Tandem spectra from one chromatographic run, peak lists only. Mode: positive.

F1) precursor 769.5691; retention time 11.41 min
226.9512;100 / 315.1909;39 / 498.9024;33 / 275.1594;32 / 289.1768;32 / 766.5303;28 / 251.1217;26 / 446.2587;22 / 158.9630;21 / 723.5182;21

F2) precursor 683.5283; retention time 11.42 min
291.1567;100 / 275.1603;38 / 681.4724;28 / 361.2331;25 / 360.2254;22 / 315.1932;21 / 359.2181;20 / 249.1444;14 / 289.1759;14 / 346.2459;13

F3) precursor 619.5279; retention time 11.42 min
617.4736;100 / 450.2831;50 / 616.4577;47 / 581.4783;38 / 363.2509;36 / 361.2375;24 / 313.1844;23 / 343.2274;23 / 617.3625;23 / 364.2521;21

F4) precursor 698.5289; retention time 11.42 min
653.4694;100 / 226.9498;86 / 275.1612;75 / 330.2152;69 / 430.9144;59 / 305.2505;58 / 307.1479;52 / 347.2549;52 / 650.4744;52 / 696.6425;52

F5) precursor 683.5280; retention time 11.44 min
291.1556;100 / 275.1615;84 / 315.1922;60 / 681.4675;47 / 361.2322;44 / 289.1773;44 / 360.2249;40 / 346.2482;40 / 359.2188;38 / 249.1448;36

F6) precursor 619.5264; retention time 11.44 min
617.4764;100 / 616.4585;51 / 450.2769;36 / 581.4744;36 / 363.2509;29 / 327.2252;27 / 582.4877;22 / 617.4194;21 / 267.1696;21 / 591.3936;20

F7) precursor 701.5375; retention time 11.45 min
698.4877;100 / 226.9488;52 / 430.9131;50 / 698.9833;38 / 305.2465;27 / 362.9296;26 / 699.4852;26 / 699.9802;23 / 301.1388;22 / 330.2203;17

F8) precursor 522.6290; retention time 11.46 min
270.2808;100 / 520.3197;58 / 520.8254;56 / 519.3047;56 / 226.9474;53 / 270.3172;49 / 263.1643;49 / 271.3130;46 / 287.2211;44 / 520.4471;42

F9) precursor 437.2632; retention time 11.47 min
371.1582;100 / 232.9792;90 / 435.2248;85 / 435.3119;82 / 184.8872;75 / 188.9901;75 / 375.2714;75 / 300.9734;66 / 173.0709;61 / 428.7971;61

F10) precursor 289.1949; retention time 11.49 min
273.2159;100 / 287.1562;46 / 140.1058;44 / 162.0902;34 / 209.1948;33 / 165.0783;31 / 287.0765;31 / 130.1200;30 / 209.1344;29 / 144.1001;28

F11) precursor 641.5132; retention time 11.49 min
639.4044;100 / 319.1521;50 / 365.1909;40 / 363.1769;40 / 385.2314;32 / 317.2070;25 / 283.2628;24 / 595.4254;22 / 323.2664;20 / 596.4563;20

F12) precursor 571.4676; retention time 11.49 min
569.3115;100 / 261.1438;56 / 569.4224;25 / 407.1804;23 / 327.2272;21 / 345.2420;20 / 252.8814;17 / 315.1935;16 / 357.2660;16 / 225.0620;16

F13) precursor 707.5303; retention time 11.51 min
275.1611;100 / 301.1407;72 / 315.1932;65 / 595.3951;42 / 289.1764;37 / 221.1129;31 / 387.2479;28 / 291.1563;26 / 360.2245;26 / 385.2339;26

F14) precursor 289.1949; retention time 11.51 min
273.2147;100 / 287.1153;69 / 140.1077;46 / 144.1060;45 / 134.0330;43 / 163.1510;37 / 180.2008;35 / 239.1244;35 / 158.1118;34 / 287.1569;33

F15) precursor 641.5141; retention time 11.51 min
639.4067;100 / 363.1787;34 / 283.2626;27 / 385.2309;19 / 319.1518;19 / 226.9569;17 / 572.4272;16 / 345.1645;16 / 638.4421;15 / 625.4673;13

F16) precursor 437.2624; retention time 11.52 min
122.0961;100 / 302.9824;98 / 368.9642;97 / 303.0413;88 / 135.0056;81 / 323.8750;80 / 350.8630;76 / 417.2103;75 / 372.1588;69 / 381.1343;69

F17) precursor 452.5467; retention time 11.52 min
385.1748;100 / 242.2934;99 / 437.3860;78 / 377.2553;77 / 405.2975;74 / 305.1721;68 / 382.3630;68 / 450.2182;68 / 132.9959;60 / 256.0590;58

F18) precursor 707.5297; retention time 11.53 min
275.1607;100 / 289.1756;90 / 315.1911;84 / 221.1138;55 / 301.1397;47 / 360.2259;46 / 595.3936;42 / 385.2323;40 / 387.2493;38 / 345.2374;32

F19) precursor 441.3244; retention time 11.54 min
438.5014;100 / 439.5158;62 / 438.2402;39 / 371.1530;35 / 439.2390;35 / 439.3276;32 / 371.2229;31 / 281.1657;30 / 373.2808;30 / 339.1351;28

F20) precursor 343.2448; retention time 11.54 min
341.2665;100 / 341.2183;50 / 255.0569;39 / 189.0530;38 / 123.0390;36 / 273.9846;36 / 326.1838;36 / 160.1302;35 / 341.1897;27 / 205.0450;25

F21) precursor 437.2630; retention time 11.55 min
184.8908;100 / 298.9604;68 / 158.9657;55 / 369.1515;48 / 214.2563;47 / 371.2037;46 / 371.1587;45 / 232.9790;44 / 309.2285;44 / 372.1704;44

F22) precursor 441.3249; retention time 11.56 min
438.4971;100 / 371.1595;70 / 439.5028;53 / 438.2309;47 / 295.1160;42 / 119.0892;40 / 218.9247;38 / 265.1697;37 / 439.1903;37 / 375.2186;32

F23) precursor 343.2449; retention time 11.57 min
341.2644;100 / 341.2043;89 / 190.9733;73 / 341.0658;66 / 204.9683;63 / 160.1101;61 / 138.1303;58 / 246.1829;53 / 294.1049;51 / 340.3972;51

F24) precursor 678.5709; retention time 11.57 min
289.1761;100 / 361.2331;59 / 275.1613;52 / 315.1914;48 / 360.2271;46 / 249.1453;41 / 331.1869;28 / 346.2464;26 / 557.3835;20 / 359.2206;20

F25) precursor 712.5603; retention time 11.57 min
275.1605;100 / 221.1144;99 / 315.1921;92 / 595.3960;66 / 709.4935;65 / 596.3979;48 / 345.2392;43 / 387.2482;41 / 234.1577;35 / 276.1656;32

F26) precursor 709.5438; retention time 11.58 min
275.1612;100 / 707.4847;86 / 315.1921;83 / 221.1141;50 / 595.3966;33 / 289.1763;26 / 291.1551;25 / 360.2246;25 / 345.2374;22 / 346.2430;21

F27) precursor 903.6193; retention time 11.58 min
520.2457;100 / 606.2834;59 / 519.2347;43 / 492.2518;43 / 521.2476;37 / 460.2265;35 / 607.2870;27 / 593.2742;21 / 886.5636;18 / 493.2520;17

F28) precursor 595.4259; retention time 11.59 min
553.4529;100 / 555.4504;71 / 595.4300;57 / 554.4536;57 / 492.5468;52 / 226.9495;33 / 282.3194;33 / 289.1808;26 / 525.2841;25 / 262.0971;23

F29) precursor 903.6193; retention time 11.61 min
520.2435;100 / 606.2803;48 / 521.2489;42 / 519.2380;36 / 492.2502;34 / 607.2822;31 / 548.2736;27 / 493.2519;25 / 886.5554;23 / 635.2871;23

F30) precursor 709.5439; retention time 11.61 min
315.1920;100 / 275.1613;90 / 707.4855;88 / 221.1140;64 / 387.2462;38 / 385.2319;35 / 291.1556;33 / 386.2397;24 / 595.3970;23 / 543.3613;23

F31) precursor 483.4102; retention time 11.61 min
205.0828;100 / 481.2612;19 / 206.0850;11 / 441.2908;10

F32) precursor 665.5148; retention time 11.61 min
663.4597;100 / 226.9497;65 / 362.9324;53 / 158.9640;52 / 311.2961;47 / 303.1198;45 / 256.9659;42 / 283.2570;41 / 430.9075;40 / 662.4182;38

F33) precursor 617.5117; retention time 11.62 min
361.2345;100 / 615.4590;81 / 263.1598;53 / 337.2015;30 / 363.2382;26 / 362.2431;26 / 361.2722;25 / 134.0976;24 / 614.4355;22 / 273.1159;21

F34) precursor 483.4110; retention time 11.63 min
205.0834;100 / 206.0877;17 / 481.2589;8 / 441.2953;6

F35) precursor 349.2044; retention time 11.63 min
347.2181;100 / 347.2560;88 / 347.1160;65 / 160.1330;60 / 150.0330;56 / 197.1976;40 / 227.0549;39 / 341.9448;36 / 314.7967;33 / 347.1734;29

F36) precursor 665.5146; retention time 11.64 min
663.4556;100 / 226.9517;85 / 362.9214;79 / 277.1746;59 / 311.2906;51 / 315.1879;50 / 283.2587;44 / 389.1936;44 / 625.3987;40 / 137.0985;38

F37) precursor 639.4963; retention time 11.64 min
637.4590;100 / 345.2347;89 / 569.3161;87 / 283.2634;83 / 303.1941;74 / 275.1632;73 / 387.2493;65 / 572.4346;61 / 636.6498;61 / 122.1033;58

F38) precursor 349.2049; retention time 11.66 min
347.2589;100 / 347.1798;65 / 207.0935;56 / 281.2595;54 / 347.2168;49 / 197.1995;45 / 196.1228;44 / 151.0830;42 / 346.2416;40 / 267.0820;39

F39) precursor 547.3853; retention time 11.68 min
544.5423;100 / 545.5403;60 / 545.4052;24 / 481.2586;20 / 133.1063;19 / 226.9470;18 / 483.3801;15 / 545.4694;14 / 275.1535;14 / 504.2651;13

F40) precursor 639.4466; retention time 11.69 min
569.3060;100 / 365.1877;75 / 283.2572;74 / 303.1951;74 / 343.2198;69 / 361.2328;62 / 228.9631;56 / 150.1276;53 / 401.2778;53 / 374.2701;52

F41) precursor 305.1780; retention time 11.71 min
303.1349;100 / 303.1868;71 / 195.0790;59 / 199.1525;52 / 149.0280;50 / 303.2460;48 / 273.1685;44 / 212.2363;42 / 245.1878;41 / 302.2522;36

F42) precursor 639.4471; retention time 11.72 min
331.1861;100 / 571.4188;94 / 363.1730;86 / 365.1936;83 / 205.0851;82 / 362.9231;82 / 573.4375;78 / 301.1358;73 / 311.2956;68 / 283.2618;67

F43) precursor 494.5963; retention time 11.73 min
226.9484;100 / 362.9240;42 / 455.3132;29 / 425.1281;27 / 216.9212;22 / 254.2822;22 / 277.1030;22 / 477.5259;22 / 322.7372;21 / 240.2675;21

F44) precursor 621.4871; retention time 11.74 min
619.4385;100 / 618.4871;76 / 555.4484;53 / 520.5782;45 / 345.2461;31 / 352.3618;31 / 336.9473;30 / 428.3645;30 / 420.8840;29 / 577.4424;29

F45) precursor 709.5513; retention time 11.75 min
495.2651;100 / 663.4525;99 / 664.4572;67 / 551.3250;53 / 315.1924;43 / 345.2397;40 / 439.2003;37 / 552.3300;34 / 496.2664;33 / 607.3889;30

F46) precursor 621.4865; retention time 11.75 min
619.4391;100 / 619.4847;69 / 282.3183;59 / 343.2252;58 / 619.4033;57 / 619.3616;54 / 345.2333;54 / 583.4898;53 / 340.3568;51 / 321.2411;47

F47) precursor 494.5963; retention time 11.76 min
362.9250;100 / 226.9499;80 / 135.0048;51 / 430.9138;50 / 455.3847;41 / 459.2274;41 / 199.0963;38 / 427.2657;37 / 478.5050;37 / 492.3199;37

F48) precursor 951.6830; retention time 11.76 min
289.1771;100 / 226.9492;27 / 685.4323;27 / 686.4352;23 / 287.0841;18 / 523.5950;18 / 947.6019;18 / 522.5959;16 / 290.1793;16 / 651.8624;15

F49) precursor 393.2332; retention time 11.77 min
149.0230;100 / 199.1384;67 / 228.2047;54 / 349.1692;54 / 280.9724;53 / 193.1188;50 / 251.1125;50 / 326.2000;50 / 390.2562;49 / 172.1114;44

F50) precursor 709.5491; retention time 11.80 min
663.4514;100 / 275.1602;77 / 495.2635;59 / 664.4562;43 / 315.1910;31 / 607.3886;25 / 386.2420;24 / 221.1136;23 / 551.3274;23 / 387.2452;22

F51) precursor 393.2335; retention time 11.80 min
158.9645;100 / 391.2017;77 / 226.9542;67 / 150.0280;60 / 269.1148;58 / 391.2880;54 / 304.1647;53 / 122.9949;46 / 326.0668;44 / 106.9479;43

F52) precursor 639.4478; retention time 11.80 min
637.4332;100 / 569.3075;69 / 195.0955;62 / 359.2245;59 / 311.2984;58 / 275.1990;51 / 365.1895;50 / 637.4728;50 / 387.2581;47 / 473.3928;46

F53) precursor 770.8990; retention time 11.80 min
226.9519;100 / 430.9151;57 / 566.8854;38 / 275.1638;36 / 158.9630;36 / 108.0802;33 / 634.8873;28 / 498.9018;27 / 448.2797;24 / 235.1213;23

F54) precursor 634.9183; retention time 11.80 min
226.9502;100 / 158.9624;36 / 569.3178;23 / 362.9225;22 / 430.9116;18 / 353.2301;15 / 631.5389;14 / 633.4119;14 / 631.4958;13 / 631.4069;12

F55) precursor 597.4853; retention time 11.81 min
595.3782;100 / 553.4477;26 / 555.4554;22 / 343.2197;21 / 554.4438;17 / 493.5494;13 / 556.4524;12 / 158.9648;12 / 254.2814;11 / 430.9350;10

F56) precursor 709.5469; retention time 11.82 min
275.1614;100 / 301.1396;56 / 495.2637;48 / 663.4520;44 / 386.2365;44 / 387.2491;43 / 315.1890;40 / 221.1138;38 / 273.1447;37 / 346.2464;36

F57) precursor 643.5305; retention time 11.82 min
641.4756;100 / 640.4191;68 / 641.4093;66 / 195.0980;64 / 473.3930;63 / 641.3498;37 / 539.3958;36 / 226.9496;33 / 345.1644;33 / 275.1537;30

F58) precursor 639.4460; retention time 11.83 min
226.9509;100 / 195.0973;72 / 387.2550;71 / 473.3911;68 / 365.1964;67 / 569.3181;60 / 156.0841;58 / 339.3916;54 / 283.2558;52 / 625.4683;52

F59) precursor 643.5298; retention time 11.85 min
641.4728;100 / 640.4054;75 / 195.1003;59 / 640.4609;55 / 361.2347;47 / 365.1900;47 / 473.3975;44 / 347.1889;38 / 641.4195;36 / 224.1048;35

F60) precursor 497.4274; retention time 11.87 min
219.0983;100 / 226.9507;69 / 494.5649;48 / 495.5683;22 / 158.9636;17 / 220.1020;15 / 362.9237;12 / 455.3125;9 / 294.9363;6 / 495.3375;5

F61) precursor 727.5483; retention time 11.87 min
685.4330;100 / 686.4405;53 / 687.4357;16 / 275.1624;8 / 688.4386;6 / 363.2528;5 / 226.9485;5 / 703.4526;4 / 315.1355;4 / 415.3347;4

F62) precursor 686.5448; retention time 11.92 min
275.1608;100 / 249.1452;62 / 683.4337;50 / 291.1562;40 / 684.4367;39 / 363.2487;28 / 362.2455;28 / 346.2462;26 / 345.2397;23 / 361.2343;22

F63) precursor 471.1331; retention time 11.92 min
469.3228;100 / 469.2924;66 / 116.0521;56 / 172.1130;47 / 265.9612;41 / 469.3881;40 / 468.5244;27 / 231.0786;25 / 468.2913;22 / 195.1123;22

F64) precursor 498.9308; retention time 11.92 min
226.9511;100 / 362.9260;30 / 158.9630;26 / 496.5369;24 / 497.3933;20 / 496.4697;18 / 219.1006;17 / 495.5702;15 / 458.9419;15 / 257.1270;12

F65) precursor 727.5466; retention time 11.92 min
685.4335;100 / 686.4388;78 / 687.4382;25 / 226.9494;12 / 275.1601;12 / 725.4763;9 / 311.9221;8 / 149.1033;8 / 133.9939;8 / 273.1618;8

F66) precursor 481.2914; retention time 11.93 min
441.2970;100 / 442.2959;59 / 254.2790;45 / 207.0999;43 / 199.0963;31 / 466.5271;27 / 478.7879;25 / 265.2215;25 / 150.1280;24 / 479.2758;23

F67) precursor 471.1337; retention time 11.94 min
172.1137;100 / 469.2947;90 / 469.3845;68 / 469.2611;64 / 286.0369;44 / 173.1206;44 / 200.9538;44 / 469.3279;42 / 226.9489;41 / 265.9623;34

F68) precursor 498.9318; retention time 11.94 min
226.9509;100 / 294.9354;24 / 219.0994;23 / 362.9216;23 / 496.4691;18 / 497.3928;18 / 90.9734;17 / 495.5728;17 / 158.9635;17 / 496.5380;15

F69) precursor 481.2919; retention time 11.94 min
441.2995;100 / 207.1010;41 / 442.3046;31 / 342.2721;25 / 417.1657;24 / 342.1506;23 / 478.7791;22 / 479.2585;22 / 254.2865;21 / 325.3810;20

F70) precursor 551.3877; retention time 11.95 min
481.2660;100 / 282.3119;89 / 548.5718;84 / 265.9555;59 / 254.2902;56 / 283.3188;49 / 549.3676;49 / 136.1113;41 / 130.1586;40 / 151.1318;39

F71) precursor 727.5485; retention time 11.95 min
685.4350;100 / 686.4378;61 / 679.4989;13 / 226.9521;12 / 275.1585;11 / 347.2567;10 / 387.2485;10 / 303.2008;9 / 158.9689;8 / 214.1428;8

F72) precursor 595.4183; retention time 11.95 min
553.4509;100 / 592.4730;89 / 254.2861;62 / 319.1520;54 / 592.6376;52 / 525.2812;45 / 354.0536;42 / 362.9244;41 / 593.4724;41 / 492.5461;40

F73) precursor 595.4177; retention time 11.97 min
492.5456;100 / 592.4749;87 / 553.4481;71 / 555.4374;68 / 525.2869;56 / 526.2866;56 / 254.2884;53 / 550.6024;52 / 592.6392;52 / 199.1495;52

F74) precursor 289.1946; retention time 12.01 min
273.2148;100 / 287.1093;45 / 160.1378;40 / 140.1019;36 / 144.1005;35 / 274.2144;34 / 253.1955;28 / 142.1183;27 / 287.0682;27 / 227.2497;25

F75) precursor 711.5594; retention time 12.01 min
275.1602;100 / 709.5037;56 / 221.1138;52 / 346.2469;32 / 597.4108;22 / 388.2565;20 / 387.2457;16 / 598.4150;15 / 385.2342;15 / 276.1637;15

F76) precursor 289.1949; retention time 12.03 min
273.2153;100 / 287.1090;53 / 116.1069;36 / 215.0483;35 / 273.3429;32 / 106.0875;31 / 99.0982;30 / 168.1196;30 / 255.3179;29 / 269.1873;27

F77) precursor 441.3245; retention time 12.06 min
438.2360;100 / 286.7089;41 / 371.1557;41 / 115.0714;37 / 439.2346;35 / 175.0216;34 / 435.0672;34 / 302.9827;31 / 313.2240;31 / 374.1815;30

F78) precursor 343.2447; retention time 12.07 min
341.2671;100 / 341.2079;71 / 326.1774;64 / 176.9593;56 / 214.1546;49 / 298.9504;49 / 184.9549;46 / 175.9601;45 / 107.9650;43 / 276.9541;43

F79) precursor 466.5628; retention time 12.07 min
463.2775;100 / 464.3029;48 / 427.2781;44 / 463.3161;40 / 242.2800;36 / 265.9592;35 / 265.9838;35 / 423.2564;34 / 301.2049;33 / 158.9607;32

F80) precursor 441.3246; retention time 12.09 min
275.1091;100 / 183.0653;94 / 355.9660;76 / 371.1636;73 / 438.3565;69 / 439.3385;69 / 371.1336;66 / 303.0623;64 / 376.2089;61 / 287.3156;59

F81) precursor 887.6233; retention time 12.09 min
827.5330;100 / 430.9326;60 / 158.9639;58 / 226.9497;56 / 533.2333;55 / 883.5679;51 / 828.5519;49 / 270.9823;46 / 515.2568;46 / 885.5521;46

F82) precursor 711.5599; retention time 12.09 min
275.1613;100 / 221.1151;35 / 709.5042;17 / 643.4909;17 / 345.2416;16 / 387.2484;16 / 543.3661;15 / 277.1428;14 / 346.2467;13 / 347.2519;13

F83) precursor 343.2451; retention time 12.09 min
341.2612;100 / 328.1942;56 / 172.0566;36 / 327.1903;36 / 276.9308;34 / 326.1725;34 / 341.1395;33 / 255.1525;32 / 341.2090;30 / 255.2319;25

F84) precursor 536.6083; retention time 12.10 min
533.5472;100 / 129.9846;73 / 265.9573;62 / 268.2963;51 / 226.9529;49 / 281.0472;41 / 534.5563;39 / 122.0984;39 / 197.9719;34 / 401.9355;34

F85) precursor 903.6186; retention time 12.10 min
661.2996;100 / 575.2635;71 / 662.3049;53 / 576.2643;39 / 515.2419;21 / 226.9529;17 / 663.3033;14 / 516.2464;11 / 498.8968;9 / 473.2306;9

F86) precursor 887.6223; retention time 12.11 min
827.5538;100 / 226.9473;94 / 515.2565;79 / 828.5522;79 / 575.2609;75 / 467.5404;69 / 812.5344;67 / 430.9187;65 / 593.2707;62 / 270.9725;60

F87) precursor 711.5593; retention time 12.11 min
275.1604;100 / 221.1133;48 / 709.4924;20 / 387.2448;17 / 276.1639;15 / 222.1178;14 / 347.2502;14 / 226.9490;12 / 385.2311;11 / 346.2407;10

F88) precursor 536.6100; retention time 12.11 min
534.5626;100 / 284.2900;91 / 533.5493;91 / 265.9653;85 / 494.5643;73 / 492.5570;64 / 282.3080;62 / 254.2840;54 / 534.3597;53 / 360.0438;49

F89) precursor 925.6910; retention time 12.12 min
922.0090;100 / 923.0129;42 / 387.2516;34 / 226.9499;26 / 683.2849;11 / 388.2508;11 / 362.9228;10 / 684.2974;9 / 557.3837;9 / 385.2327;9

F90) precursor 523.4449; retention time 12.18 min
245.1150;100 / 246.1168;14

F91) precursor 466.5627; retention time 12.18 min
242.2834;100 / 265.9614;93 / 464.3053;86 / 226.9489;79 / 197.9750;74 / 463.7698;52 / 270.3182;44 / 243.2916;43 / 464.7673;40 / 284.2950;37

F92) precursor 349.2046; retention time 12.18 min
347.2236;100 / 347.1297;62 / 347.1682;54 / 267.2416;36 / 282.1750;36 / 289.1269;32 / 331.2699;31 / 251.1287;30 / 279.0414;30 / 160.1328;28

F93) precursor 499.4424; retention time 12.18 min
226.9519;100 / 221.1149;61 / 158.9630;33 / 362.9294;29 / 219.0996;27 / 497.3960;22 / 222.1187;20 / 294.9407;19 / 496.5432;16 / 220.1015;15

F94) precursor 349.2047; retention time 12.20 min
347.1797;100 / 347.2249;98 / 347.2553;75 / 281.2732;61 / 160.1331;54 / 265.1313;52 / 233.1497;51 / 291.2321;49 / 213.0758;48 / 347.1255;47

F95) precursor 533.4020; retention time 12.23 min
531.3572;100 / 284.2918;82 / 226.9510;57 / 531.3726;54 / 158.9650;54 / 531.3860;51 / 269.3211;36 / 268.3064;35 / 531.5424;34 / 529.8115;30

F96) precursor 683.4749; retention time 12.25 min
249.1409;100 / 359.2189;87 / 158.9635;82 / 226.9501;76 / 360.2278;67 / 276.1653;64 / 237.0780;63 / 275.1605;61 / 613.4019;61 / 151.1287;60

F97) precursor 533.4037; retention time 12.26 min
531.3531;100 / 226.9533;95 / 284.2917;76 / 529.8140;70 / 285.3013;59 / 253.0575;58 / 197.9750;51 / 529.5641;50 / 282.2752;48 / 147.8668;43

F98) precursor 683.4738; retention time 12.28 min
361.2361;100 / 226.9508;92 / 291.1573;81 / 359.2183;75 / 165.0121;66 / 249.1407;66 / 276.1666;66 / 158.9607;65 / 681.4866;62 / 147.0803;54

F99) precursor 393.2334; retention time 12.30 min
391.2128;100 / 391.1872;59 / 211.0934;58 / 158.9641;48 / 269.1349;48 / 130.1634;46 / 187.0285;45 / 391.3148;44 / 150.9779;42 / 206.0811;39

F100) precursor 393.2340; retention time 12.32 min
226.9499;100 / 391.1926;92 / 158.9627;60 / 250.1614;55 / 157.0855;50 / 239.1556;50 / 332.9380;47 / 195.1265;44 / 303.1458;43 / 375.1641;42

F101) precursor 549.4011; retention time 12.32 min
481.2616;100 / 327.2261;63 / 506.5604;57 / 500.9595;53 / 187.1456;51 / 297.2397;44 / 503.2416;42 / 289.1776;41 / 161.1339;39 / 430.9226;39

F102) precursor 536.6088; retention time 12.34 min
284.2926;100 / 285.2972;27 / 534.5531;25 / 533.5452;23 / 533.3581;22 / 129.9839;21 / 158.9621;20 / 340.3513;19 / 226.9500;18 / 271.3166;16

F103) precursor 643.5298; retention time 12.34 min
473.3943;100 / 541.4194;98 / 542.4219;50 / 263.1248;46 / 474.3990;45 / 640.4098;35 / 307.1539;29 / 195.0973;26 / 567.4433;25 / 641.4733;25

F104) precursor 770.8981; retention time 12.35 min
226.9509;100 / 498.8973;38 / 566.8838;30 / 430.9141;26 / 158.9631;25 / 362.9253;20 / 634.8773;15 / 294.9392;14 / 767.5352;13 / 768.5919;12

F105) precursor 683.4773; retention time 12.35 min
150.1267;100 / 226.9510;96 / 430.9058;57 / 379.9144;46 / 681.4122;45 / 96.1002;38 / 681.4963;35 / 396.2585;34 / 181.1157;34 / 450.4930;32

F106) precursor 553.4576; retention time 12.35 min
551.3540;100 / 550.6199;60 / 551.6293;36 / 327.2289;25 / 265.9617;20 / 209.1308;16 / 169.0989;12 / 464.5172;11 / 48.0190;11 / 551.8231;10

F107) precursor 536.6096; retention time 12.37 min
284.2933;100 / 265.9630;49 / 533.5424;43 / 285.2985;35 / 534.5589;27 / 254.2870;22 / 467.2924;21 / 492.5560;18 / 534.3326;18 / 354.3719;17

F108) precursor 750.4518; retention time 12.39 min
709.3801;100 / 711.3802;58 / 710.3829;35 / 712.3827;25 / 746.8413;10 / 693.3398;8 / 226.9525;6 / 747.8432;6 / 447.9022;5 / 695.3453;4

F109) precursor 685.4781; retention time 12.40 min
683.4341;100 / 150.1264;54 / 251.1251;15 / 289.1805;15 / 226.9497;13 / 363.2454;13 / 447.9371;12 / 347.2560;11 / 275.1600;11 / 600.9023;10

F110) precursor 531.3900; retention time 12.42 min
253.0576;100 / 529.3864;49 / 529.5472;47 / 255.0582;40 / 528.5494;37 / 529.8105;32 / 362.9293;30 / 529.4553;27 / 254.0668;27 / 498.8989;27

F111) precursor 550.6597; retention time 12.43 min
548.5809;100 / 254.2855;72 / 481.2587;68 / 271.1312;65 / 282.3150;62 / 327.2276;57 / 362.9220;57 / 482.2627;53 / 352.3746;52 / 547.2853;47

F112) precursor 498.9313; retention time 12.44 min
226.9518;100 / 362.9254;28 / 455.3091;20 / 158.9618;19 / 294.9339;13 / 496.5392;13 / 227.9541;12 / 497.2658;12 / 495.5664;11 / 456.3232;9

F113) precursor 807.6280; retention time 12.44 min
226.9503;100 / 805.5682;100 / 315.1945;78 / 430.9124;77 / 377.2363;55 / 537.9041;54 / 761.5654;49 / 745.6224;47 / 570.2302;46 / 265.9622;45

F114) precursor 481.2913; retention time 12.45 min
441.2990;100 / 442.3070;57 / 342.2723;35 / 241.2742;31 / 478.2396;29 / 421.4691;28 / 259.2856;25 / 438.1858;25 / 462.0635;25 / 209.0366;24

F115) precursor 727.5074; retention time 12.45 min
685.4391;100 / 226.9503;52 / 686.4341;36 / 158.9649;35 / 216.9197;29 / 725.5045;28 / 520.8165;23 / 725.6454;23 / 341.0180;21 / 263.1677;20

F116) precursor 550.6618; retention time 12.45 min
226.9510;100 / 481.2548;89 / 197.1328;87 / 177.1670;66 / 119.0892;57 / 274.1396;55 / 509.4978;55 / 150.1277;54 / 469.2607;53 / 254.1934;52

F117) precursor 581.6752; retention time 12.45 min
536.5757;100 / 537.5767;42 / 254.2837;27 / 282.3132;25 / 379.9174;22 / 579.6310;21 / 362.9249;18 / 226.9567;15 / 447.9099;14 / 284.2946;14

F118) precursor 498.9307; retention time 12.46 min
226.9505;100 / 362.9252;28 / 497.2674;16 / 158.9624;14 / 455.3058;11 / 294.9394;10 / 430.9079;8 / 230.9273;8 / 496.5433;7 / 363.9263;6

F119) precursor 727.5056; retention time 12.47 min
226.9466;100 / 685.4258;90 / 725.4987;66 / 515.8779;63 / 191.1548;54 / 265.9662;53 / 150.1256;51 / 686.4490;50 / 466.5271;46 / 430.9302;44

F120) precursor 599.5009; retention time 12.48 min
343.2231;100 / 226.9507;70 / 158.9629;46 / 430.9113;46 / 362.9301;43 / 558.5555;40 / 559.5591;35 / 344.2246;32 / 498.9119;28 / 597.4447;28

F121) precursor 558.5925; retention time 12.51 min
558.5917;100 / 226.9693;9 / 352.9163;5 / 362.9436;4 / 458.3102;3 / 363.1925;3 / 158.9729;3 / 270.0110;3 / 357.1628;3 / 422.9065;3

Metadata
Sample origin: Cyanobacteria
Acquired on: maXis
Preparation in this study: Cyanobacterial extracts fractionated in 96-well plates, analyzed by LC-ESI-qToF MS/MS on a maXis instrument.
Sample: method: LC-ESI-qToF MS/MS, maXis
Study: Cyanobacteria
